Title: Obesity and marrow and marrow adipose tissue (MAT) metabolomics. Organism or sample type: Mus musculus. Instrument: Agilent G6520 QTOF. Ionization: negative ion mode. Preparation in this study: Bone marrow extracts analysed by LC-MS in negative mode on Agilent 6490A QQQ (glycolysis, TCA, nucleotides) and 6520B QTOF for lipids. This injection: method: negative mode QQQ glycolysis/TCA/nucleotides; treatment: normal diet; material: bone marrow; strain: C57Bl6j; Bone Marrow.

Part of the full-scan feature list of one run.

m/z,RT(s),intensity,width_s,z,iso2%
217.119,279,2.0e3,29,-,-
285.112,279,1.8e3,22,-,-
599.318,279,1.6e3,20,1,-
139.985,279,1.5e3,21,-,-
442.238,279,1.2e3,9,-,-
733.378,279,1.0e3,40,-,-
159.098,279,1.0e3,5,-,-
261.134,280,5.4e3,12,1,-
466.126,280,1.4e3,11,-,-
401.223,280,1.0e3,5,-,-
352.124,282,4.0e3,13,-,-
525.305,282,3.0e3,28,-,-
395.106,282,1.9e3,17,-,-
235.042,282,1.5e3,12,-,-
303.234,282,1.4e3,52,-,-
354.110,282,1.4e3,11,-,-
433.977,282,1.2e3,22,-,-
558.993,283,2.4e3,21,-,-
115.071,283,2.0e3,17,-,-
394.113,283,1.4e3,18,-,-
251.104,283,1.3e3,16,-,-
537.011,284,3.2e3,14,1,30
189.036,285,1.6e3,11,-,-
625.086,287,1.4e3,13,-,-
787.039,287,1.2e3,12,-,-
626.071,289,1.8e3,14,-,-
131.079,289,1.3e3,9,-,-
376.036,290,1.2e3,12,-,-
809.024,291,1.2e3,15,-,-
374.039,292,5.5e3,15,-,-
79.958,292,2.8e3,82,-,-
648.050,292,1.6e3,17,-,-
525.030,293,1.3e3,18,-,-
896.082,294,4.8e3,14,1,42
1043.080,294,1.0e3,12,-,-
119.051,295,1.9e3,36,-,-
775.064,295,1.3e3,16,-,-
647.057,295,1.2e3,14,-,-
546.022,295,1.2e3,7,-,-
568.274,295,1.1e3,23,-,-
125.110,295,1.1e3,42,-,-
293.181,295,1.0e3,11,-,-
918.064,296,3.7e3,15,1,48
221.091,296,1.2e3,21,-,-
668.033,297,4.8e3,16,1,34
115.075,297,2.1e3,29,-,-
1065.062,297,1.4e3,11,-,-
134.896,297,1.3e3,35,-,-
369.231,297,1.2e3,25,-,-
106.982,297,1.2e3,79,-,-
941.044,297,1.2e3,13,-,-
940.046,298,3.5e3,14,1,38
327.065,298,3.3e3,45,-,-
1087.043,298,1.5e3,13,1,52
580.977,298,1.4e3,23,-,-
655.346,299,2.4e3,19,1,-
963.416,299,1.8e3,13,1,-
468.105,300,1.3e3,15,-,-
1109.025,301,1.9e3,13,-,-
819.024,301,1.1e3,17,-,-
984.011,302,4.4e3,16,-,-
962.028,302,3.4e3,15,1,36
131.083,302,2.3e3,35,-,-
474.061,302,1.4e3,30,-,-
547.012,302,1.1e3,31,-,-
269.250,302,1.0e3,31,-,-
1131.008,303,2.8e3,18,1,-
546.017,303,1.9e3,24,-,-
261.130,304,1.1e3,8,-,-
1152.989,305,3.4e3,23,1,49
174.090,305,2.7e3,35,-,-
265.050,305,2.3e3,30,-,-
127.009,305,2.1e3,72,-,-
986.007,305,1.7e3,17,-,-
217.121,305,1.2e3,5,-,-
421.002,306,1.3e3,29,-,-
568.997,306,1.3e3,21,-,-
985.013,306,1.1e3,17,-,-
1133.007,306,1.1e3,17,-,-
292.989,307,3.2e3,42,-,-
714.996,307,1.7e3,21,-,-
1064.955,307,1.0e3,19,-,-
275.965,307,1.0e3,18,-,-
164.001,308,5.5e3,63,-,-
292.061,308,3.9e3,39,-,-
200.057,308,1.2e3,18,-,-
167.044,308,1.0e3,24,-,-
176.985,308,1.0e3,21,-,-
277.147,308,1.0e3,45,-,-
202.051,309,1.5e3,38,-,-
976.909,310,3.9e3,47,-,-
127.051,310,2.6e3,40,-,-
262.072,310,2.3e3,38,-,-
228.056,310,1.5e3,27,-,-
920.948,310,1.3e3,38,-,-
1065.947,311,2.2e3,34,1,33
1123.906,311,1.9e3,34,-,-
145.992,311,1.7e3,31,-,-
203.022,311,1.7e3,7,-,-
626.954,311,1.6e3,62,-,-
